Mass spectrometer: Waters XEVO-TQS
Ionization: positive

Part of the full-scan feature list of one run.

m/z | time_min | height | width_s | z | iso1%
579.284 | 8.86 | 6.0e6 | 44 | - | -
489.605 | 8.86 | 5.8e6 | 31 | - | -
608.024 | 8.95 | 7.3e6 | 103 | - | -
562.129 | 8.95 | 7.2e6 | 28 | - | -
562.578 | 8.95 | 6.4e6 | 34 | - | -
667.168 | 8.95 | 6.0e6 | 47 | - | -
156.079 | 9.00 | 6.8e6 | 15 | - | -
584.149 | 9.00 | 6.5e6 | 19 | - | -
622.810 | 9.00 | 6.0e6 | 25 | - | -
753.706 | 9.05 | 7.1e6 | 151 | - | -
584.021 | 9.05 | 6.3e6 | 21 | - | -
628.123 | 9.05 | 6.0e6 | 18 | - | -
685.539 | 9.37 | 7.2e6 | 13 | - | -
798.959 | 9.48 | 6.7e6 | 29 | - | -
542.606 | 9.64 | 7.0e6 | 28 | - | -
609.561 | 10.01 | 7.4e6 | 28 | - | -
628.251 | 10.43 | 7.5e6 | 44 | - | -
606.616 | 10.43 | 7.4e6 | 35 | - | -
798.639 | 10.48 | 7.4e6 | 25 | - | -
533.645 | 10.53 | 7.2e6 | 38 | - | -
683.554 | 10.75 | 7.5e6 | 19 | - | -
621.658 | 11.22 | 7.5e6 | 28 | - | -
540.814 | 11.43 | 7.5e6 | 60 | - | -
488.325 | 11.59 | 7.1e6 | 32 | - | -
528.076 | 11.64 | 7.2e6 | 16 | - | -
430.073 | 11.64 | 7.2e6 | 41 | - | -
517.834 | 11.69 | 6.8e6 | 38 | - | -
408.245 | 11.80 | 7.4e6 | 38 | - | -
540.878 | 12.01 | 7.2e6 | 28 | - | -
555.152 | 12.22 | 7.3e6 | 66 | - | -
687.075 | 12.22 | 7.3e6 | 41 | - | -
622.682 | 12.22 | 6.7e6 | 22 | - | -
488.005 | 12.38 | 7.0e6 | 38 | - | -
555.024 | 12.49 | 7.1e6 | 63 | - | -
628.251 | 12.54 | 7.5e6 | 28 | - | -
711.398 | 12.54 | 7.0e6 | 25 | - | -
598.999 | 12.70 | 7.3e6 | 35 | - | -
511.177 | 13.12 | 7.2e6 | 22 | - | -
540.750 | 13.28 | 7.3e6 | 32 | - | -
628.763 | 13.54 | 7.5e6 | 19 | - | -
555.216 | 13.59 | 6.7e6 | 19 | - | -
445.693 | 13.70 | 7.4e6 | 28 | - | -
488.325 | 13.80 | 7.3e6 | 19 | - | -
797.871 | 13.96 | 7.1e6 | 41 | - | -
180.727 | 14.28 | 7.4e6 | 16 | - | -
599.255 | 14.28 | 7.1e6 | 35 | - | -
408.245 | 14.59 | 7.1e6 | 28 | - | -
